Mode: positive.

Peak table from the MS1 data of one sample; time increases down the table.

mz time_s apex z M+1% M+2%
143.964 504 1.6e1 - - -
185.990 504 1.9e1 - - -
102.091 505 2.0e1 - - -
147.974 505 6.1e0 - - -
111.523 506 1.8e1 - - -
142.969 506 1.6e1 - - -
176.979 506 6.1e0 - - -
102.096 507 2.0e1 - - -
138.980 507 6.1e0 - - -
155.004 509 3.9e1 - - -
159.972 509 1.2e1 - - -
112.967 509 1.0e1 - - -
201.013 510 4.4e1 - - -
102.033 510 7.1e0 - - -
139.989 511 2.5e1 - - -
158.004 511 1.4e1 - - -
102.092 511 1.8e1 - - -
130.973 512 3.9e1 - - -
111.984 512 2.6e1 - - -
165.986 512 1.1e1 - - -
137.982 512 5.1e0 - - -
186.964 514 3.5e1 - - -
112.520 514 1.2e1 - - -
293.227 515 8.1e0 - - -
111.521 516 1.4e1 - - -
130.013 516 6.1e0 - - -
130.971 516 4.6e1 - - -
115.969 517 2.2e1 - - -
258.896 517 1.1e1 - - -
113.018 517 9.2e0 - - -
101.072 517 6.1e0 - - -
100.014 517 6.1e0 - - -
139.989 518 2.5e1 - - -
112.958 518 9.1e0 - - -
130.006 518 7.1e0 - - -
138.982 518 5.1e0 - - -
102.098 519 2.0e1 - - -
114.971 519 1.1e1 - - -
536.335 520 8.1e0 - - -
165.993 520 6.1e0 - - -
